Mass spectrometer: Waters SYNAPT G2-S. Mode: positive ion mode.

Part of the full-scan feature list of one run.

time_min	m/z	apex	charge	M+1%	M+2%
0.75	120.081	2.1e3	-	-	-
0.75	162.091	2.1e3	-	-	-
0.75	205.159	2.1e3	-	-	-
0.75	275.200	2.1e3	-	-	-
0.75	203.142	2.1e3	-	-	-
0.75	161.132	2.1e3	-	-	-
0.75	235.169	2.1e3	-	-	-
0.75	169.098	2.0e3	-	-	-
0.75	206.118	2.0e3	-	-	-
0.75	149.132	2.0e3	-	-	-
0.75	224.092	2.0e3	-	-	-
0.75	155.106	2.0e3	-	-	-
0.75	274.108	2.0e3	-	-	-
0.75	248.128	2.0e3	-	-	-
0.75	194.118	2.0e3	-	-	-
0.75	193.086	2.0e3	-	-	-
0.75	247.133	2.0e3	-	-	-
0.75	233.118	1.9e3	-	-	-
0.75	321.130	1.9e3	-	-	-
0.75	195.149	1.9e3	-	-	-
0.75	167.071	1.9e3	-	-	-
0.75	114.066	1.9e3	-	-	-
0.75	245.154	1.9e3	-	-	-
0.75	217.157	1.9e3	-	-	-
0.75	229.133	1.8e3	-	-	-
0.75	232.133	1.8e3	-	-	-
0.75	201.127	1.8e3	-	-	-
0.75	125.060	1.8e3	-	-	-
0.75	225.148	1.8e3	-	-	-
0.75	212.127	1.8e3	-	-	-
0.75	123.080	1.8e3	-	-	-
0.75	115.054	1.8e3	-	-	-
0.75	254.138	1.8e3	-	-	-
0.75	169.133	1.8e3	-	-	-
0.75	199.146	1.7e3	-	-	-
0.75	284.184	1.7e3	-	-	-
0.75	149.071	1.7e3	-	-	-
0.75	209.165	1.7e3	-	-	-
0.75	185.131	1.7e3	-	-	-
0.75	128.062	1.7e3	-	-	-
0.75	155.071	1.7e3	-	-	-
0.75	208.133	1.7e3	-	-	-
0.75	241.159	1.6e3	-	-	-
0.75	261.149	1.6e3	-	-	-
0.75	245.115	1.6e3	-	-	-
0.75	279.159	1.6e3	-	-	-
0.75	193.097	1.6e3	-	-	-
0.75	222.149	1.5e3	-	-	-
0.75	229.123	1.5e3	-	-	-
0.75	187.089	1.5e3	-	-	-
0.75	189.090	1.4e3	-	-	-
0.75	139.111	1.4e3	-	-	-
0.75	109.065	1.4e3	-	-	-
0.75	250.109	1.4e3	-	-	-
0.75	187.111	1.4e3	-	-	-
0.75	186.058	1.4e3	-	-	-
0.75	258.115	1.4e3	-	-	-
0.75	173.096	1.4e3	-	-	-
0.75	143.085	1.3e3	-	-	-
0.75	177.091	1.3e3	-	-	-
0.75	282.133	1.3e3	-	-	-
0.75	117.070	1.3e3	-	-	-
0.75	213.161	1.3e3	-	-	-
0.75	267.159	1.3e3	-	-	-
0.75	236.127	1.3e3	-	-	-
0.75	138.055	1.3e3	-	-	-
0.75	253.142	1.3e3	-	-	-
0.75	223.169	1.2e3	-	-	-
0.75	123.092	1.2e3	-	-	-
0.75	221.117	1.2e3	-	-	-
0.75	227.177	1.2e3	-	-	-
0.75	178.122	1.2e3	-	-	-
0.75	217.097	1.1e3	-	-	-
0.75	192.066	1.1e3	-	-	-
0.75	141.070	1.1e3	-	-	-
0.75	220.097	1.1e3	-	-	-
0.75	152.107	1.1e3	-	-	-
0.75	135.092	1.1e3	-	-	-
0.76	195.101	2.3e3	-	-	-
0.76	171.115	1.5e3	-	-	-
0.76	280.153	1.4e3	-	-	-
0.76	281.174	1.4e3	-	-	-
0.76	126.091	1.3e3	-	-	-
0.76	286.201	1.3e3	-	-	-
0.76	210.149	1.2e3	-	-	-
0.76	262.144	8.9e2	-	-	-
0.76	218.081	7.4e2	-	-	-
0.76	158.082	6.8e2	-	-	-
0.78	245.186	2.0e3	-	-	-
0.78	264.121	2.0e3	-	-	-
0.78	167.107	1.9e3	-	-	-
0.78	223.107	1.9e3	-	-	-
0.78	325.150	1.9e3	-	-	-
0.78	141.089	1.7e3	-	-	-
0.78	342.227	1.6e3	-	-	-
0.78	191.082	1.6e3	-	-	-
0.78	198.112	1.5e3	-	-	-
0.78	162.022	1.4e3	-	-	-
0.78	396.237	1.3e3	-	-	-
0.78	222.112	9.6e2	-	-	-
0.78	128.070	8.9e2	-	-	-
0.78	161.059	7.8e2	-	-	-
0.78	177.139	6.1e2	-	-	-
0.80	223.144	2.3e3	-	-	-
0.80	281.149	2.3e3	-	-	-
0.80	200.107	2.2e3	1	23	-
0.80	124.024	1.7e3	-	-	-
0.80	195.138	1.6e3	-	-	-
0.80	254.102	1.6e3	-	-	-
0.80	251.150	1.4e3	-	-	-
0.80	194.103	1.4e3	-	-	-
0.80	243.140	1.3e3	-	-	-
0.80	221.129	1.3e3	-	-	-
0.80	142.067	1.2e3	-	-	-
0.80	328.210	1.2e3	-	-	-
0.80	150.102	9.2e2	-	-	-
0.80	263.139	9.0e2	-	-	-
0.80	146.097	8.4e2	-	-	-
0.80	279.137	7.1e2	-	-	-
0.80	294.133	6.7e2	-	-	-
0.81	127.050	2.2e3	-	-	-
0.81	156.066	1.8e3	-	-	-
0.81	153.102	1.5e3	-	-	-
0.81	122.024	1.3e3	-	-	-
0.81	182.117	1.1e3	-	-	-
0.81	109.076	1.1e3	-	-	-
0.81	249.134	1.0e3	-	-	-
0.81	231.078	9.4e2	-	-	-
0.81	186.113	9.4e2	-	-	-
0.81	233.129	8.4e2	-	-	-
0.81	241.120	7.6e2	-	-	-
0.81	169.122	6.5e2	-	-	-
0.84	309.144	2.2e3	-	-	-
0.84	135.055	8.7e2	-	-	-
0.84	262.120	5.4e2	-	-	-
0.86	224.128	1.8e3	-	-	-
0.86	255.134	1.6e3	-	-	-
0.86	519.111	8.4e2	-	-	-
0.86	213.069	6.7e2	-	-	-
0.86	231.043	5.8e2	-	-	-
0.86	148.112	5.4e2	-	-	-
0.88	192.102	1.8e3	-	-	-
0.89	213.124	1.9e3	-	-	-
0.89	168.101	1.2e3	-	-	-
0.89	181.109	1.2e3	-	-	-
0.89	216.123	4.3e2	-	-	-
0.91	180.113	5.4e2	-	-	-
0.93	168.084	4.5e2	-	-	-
0.93	212.059	4.0e2	-	-	-
0.93	686.201	4.0e2	-	-	-
0.95	308.104	6.8e2	-	-	-
0.95	182.101	6.7e2	-	-	-
0.95	445.111	5.6e2	-	-	-
0.95	244.028	5.4e2	-	-	-
0.95	111.044	4.7e2	-	-	-
0.96	167.126	8.9e2	-	-	-
0.96	230.119	5.5e2	-	-	-
0.96	610.182	5.2e2	-	-	-
0.96	186.149	4.8e2	-	-	-
0.96	685.200	4.5e2	-	-	-
0.96	256.101	4.5e2	-	-	-
0.98	114.091	1.8e3	-	-	-
0.98	758.219	6.7e2	1	73	-
0.98	419.134	6.5e2	-	-	-
0.98	684.201	6.2e2	-	-	-
0.98	225.006	6.2e2	-	-	-
0.98	437.163	5.4e2	-	-	-
1.00	139.087	1.6e3	-	-	-
1.00	141.102	1.3e3	-	-	-
1.00	185.093	9.3e2	-	-	-
1.00	212.119	9.2e2	-	-	-
1.00	155.102	8.8e2	-	-	-
1.00	141.074	7.3e2	-	-	-
1.00	209.092	7.1e2	-	-	-
1.00	514.533	6.2e2	-	-	-
1.00	121.076	5.1e2	-	-	-
1.00	272.064	4.0e2	-	-	-
1.01	243.065	9.6e2	-	-	-
1.01	212.129	7.7e2	-	-	-
1.01	299.099	6.6e2	-	-	-
1.01	334.337	4.4e2	-	-	-
1.01	207.149	4.3e2	-	-	-
1.03	151.123	2.3e3	-	-	-
1.03	125.047	2.2e3	-	-	-
1.03	163.087	1.6e3	-	-	-
1.03	253.157	1.4e3	-	-	-
1.03	200.165	1.3e3	-	-	-
1.03	142.097	9.1e2	-	-	-
1.03	458.472	7.3e2	-	-	-
1.03	283.075	5.4e2	-	-	-
1.03	229.134	4.5e2	-	-	-
1.05	308.131	9.0e2	-	-	-
1.05	261.125	6.8e2	-	-	-
1.05	212.165	6.5e2	-	-	-
1.05	164.081	6.0e2	-	-	-
1.07	175.048	1.9e3	-	-	-
1.07	294.110	9.1e2	-	-	-
1.07	172.040	8.9e2	-	-	-
1.07	349.137	7.8e2	-	-	-
1.07	317.123	6.7e2	-	-	-
